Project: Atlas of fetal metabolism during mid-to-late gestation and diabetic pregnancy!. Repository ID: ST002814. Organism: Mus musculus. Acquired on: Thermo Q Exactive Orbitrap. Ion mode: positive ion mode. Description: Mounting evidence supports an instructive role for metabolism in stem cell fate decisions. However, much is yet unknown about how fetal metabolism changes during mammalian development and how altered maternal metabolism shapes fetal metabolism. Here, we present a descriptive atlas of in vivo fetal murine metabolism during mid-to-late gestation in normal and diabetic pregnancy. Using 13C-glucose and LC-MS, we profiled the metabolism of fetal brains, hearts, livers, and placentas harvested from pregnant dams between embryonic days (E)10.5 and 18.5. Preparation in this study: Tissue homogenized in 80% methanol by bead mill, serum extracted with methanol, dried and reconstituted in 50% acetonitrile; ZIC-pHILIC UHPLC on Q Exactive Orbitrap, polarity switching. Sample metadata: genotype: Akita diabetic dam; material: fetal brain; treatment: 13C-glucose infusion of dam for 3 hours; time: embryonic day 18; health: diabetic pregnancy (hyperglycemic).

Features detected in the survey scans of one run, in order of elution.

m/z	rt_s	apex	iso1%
643.924	579	1.3e4	-
201.112	579	1.2e4	-
229.154	579	1.0e4	-
993.101	579	9.8e3	-
319.112	582	1.8e5	-
212.061	582	1.6e5	7
280.069	582	1.5e5	-
279.066	582	1.5e5	-
281.073	582	1.3e5	-
710.505	582	1.2e5	-
212.012	582	1.2e5	-
136.061	582	1.1e5	-
284.083	582	1.1e5	-
225.015	582	1.1e5	-
262.040	582	8.7e4	-
264.046	582	8.2e4	-
263.043	582	7.2e4	-
212.179	582	6.9e4	-
282.076	582	6.5e4	-
267.056	582	6.2e4	-
226.018	582	4.8e4	-
244.029	582	4.7e4	-
227.022	582	4.4e4	-
595.934	582	3.7e4	-
249.046	582	3.7e4	-
283.079	582	3.6e4	-
228.025	582	3.6e4	-
246.036	582	3.5e4	-
828.755	582	3.5e4	-
750.067	582	3.4e4	-
231.035	582	3.1e4	-
993.704	582	2.7e4	-
484.275	582	2.7e4	-
790.002	582	2.4e4	-
284.022	582	2.4e4	-
770.037	582	2.4e4	-
772.041	582	2.3e4	-
372.544	582	2.1e4	-
266.053	582	1.9e4	-
78.881	582	1.8e4	-
247.039	582	1.7e4	-
207.005	582	1.7e4	-
224.128	582	1.5e4	-
290.145	586	7.3e4	-
744.080	586	7.2e4	-
551.951	586	6.7e4	26
277.102	586	6.4e4	-
212.053	586	5.4e4	-
283.018	586	4.8e4	-
262.138	586	4.4e4	-
462.193	586	3.2e4	-
221.149	586	2.9e4	-
320.108	586	2.9e4	-
417.160	586	2.5e4	-
649.928	586	2.0e4	-
360.149	586	1.7e4	-
226.107	586	1.1e4	-
131.118	592	1.5e5	15
70.129	592	9.0e4	-
133.124	592	6.9e4	-
276.155	592	5.9e4	-
386.230	592	4.5e4	-
265.055	592	3.2e4	-
993.904	592	2.8e4	-
304.160	592	2.6e4	-
175.118	592	1.9e4	-
175.082	592	1.6e4	-
175.136	592	1.6e4	-
176.141	592	1.5e4	-
217.081	592	1.2e4	-
200.164	592	1.1e4	-
322.123	595	1.3e5	13
812.091	595	1.2e5	26
488.162	595	1.2e5	19
263.086	595	1.1e5	-
350.154	595	1.0e5	-
612.178	595	9.7e4	-
446.115	595	9.3e4	-
158.044	595	8.8e4	-
834.063	595	7.5e4	40
88.039	595	7.5e4	-
547.163	595	6.1e4	-
228.195	595	6.0e4	17
269.076	595	5.7e4	-
424.155	595	5.4e4	-
313.174	595	4.4e4	-
76.273	595	3.6e4	-
241.081	595	3.0e4	-
363.149	595	2.9e4	-
245.076	595	2.9e4	-
145.097	595	2.7e4	-
451.166	595	2.2e4	-
378.149	595	1.6e4	-
468.097	595	1.5e4	-
325.142	595	1.4e4	-
454.158	595	1.4e4	-
354.284	595	1.1e4	-
647.142	598	1.8e5	31
290.097	598	8.7e4	-
187.000	598	6.1e4	-
349.061	598	4.6e4	-
70.241	598	4.0e4	-
827.753	598	3.8e4	-
368.093	598	2.6e4	-
394.144	598	2.6e4	-
447.037	598	2.1e4	-
384.070	598	2.0e4	-
206.055	598	1.5e4	-
216.123	598	1.2e4	-
404.024	601	1.4e5	12
192.050	601	7.9e4	-
257.148	601	4.1e4	-
305.034	601	3.4e4	-
204.027	601	3.3e4	-
190.010	601	2.1e4	-
207.036	601	1.4e4	-
198.112	601	1.4e4	-
394.188	601	1.4e4	-
426.006	601	1.3e4	-
152.047	605	1.0e5	-
212.138	605	4.9e4	-
74.097	605	4.9e4	-
554.140	605	4.6e4	-
617.153	605	4.0e4	-
212.077	605	3.7e4	-
235.117	605	2.8e4	-
143.081	605	2.0e4	-
571.565	605	1.8e4	-
158.096	605	1.1e4	-
147.112	608	1.6e5	7
291.081	608	1.1e5	-
238.037	608	9.6e4	-
917.247	608	4.4e4	-
308.587	608	3.5e4	-
439.209	608	1.4e4	-
99.055	608	1.1e4	-
134.081	608	1.1e4	-
115.075	608	1.0e4	-
279.100	608	1.0e4	-
212.127	611	1.0e5	-
309.164	611	1.0e5	20
669.077	611	7.2e4	48
308.081	611	6.9e4	-
382.199	611	6.3e4	-
212.073	611	6.2e4	-
399.143	611	6.0e4	-
651.110	611	4.1e4	35
824.244	611	3.7e4	-
313.063	611	3.4e4	-
146.165	611	2.7e4	-
70.571	611	2.3e4	-
141.113	611	2.3e4	-
754.176	611	1.7e4	-
735.101	611	1.5e4	-
153.288	611	1.3e4	-
284.052	611	1.1e4	-
200.183	611	1.1e4	-
202.143	611	1.0e4	-
240.170	611	9.8e3	-
355.018	614	2.0e5	8
250.050	614	1.1e5	13
277.102	614	9.3e4	-
372.044	614	7.7e4	-
590.087	614	6.5e4	22
252.143	614	5.9e4	-
657.121	614	3.9e4	-
300.191	614	3.0e4	-
380.074	614	1.2e4	-
994.102	614	1.1e4	-
749.076	614	1.0e4	-
212.176	617	7.8e4	-
746.095	617	6.4e4	27
375.222	617	6.1e4	-
188.115	617	5.3e4	-
612.125	617	4.1e4	-
104.118	617	3.6e4	-
376.999	617	3.3e4	-
330.072	617	2.7e4	-
537.097	617	2.5e4	52
204.147	617	2.3e4	-
188.091	617	1.1e4	-
273.147	621	1.9e5	10
711.124	621	1.1e5	31
104.095	621	8.6e4	-
104.078	621	7.7e4	-
301.151	621	6.6e4	-
733.105	621	5.8e4	-
245.076	621	4.5e4	-
186.112	621	1.2e4	-
104.079	624	7.2e4	-
249.071	624	6.1e4	-
104.112	624	4.6e4	-
104.100	624	2.3e4	-
285.068	624	2.0e4	-
104.092	624	1.7e4	-
271.053	624	1.4e4	-
168.989	624	1.2e4	-
248.076	628	8.9e4	-
142.938	628	8.2e4	-
137.983	628	2.8e4	-
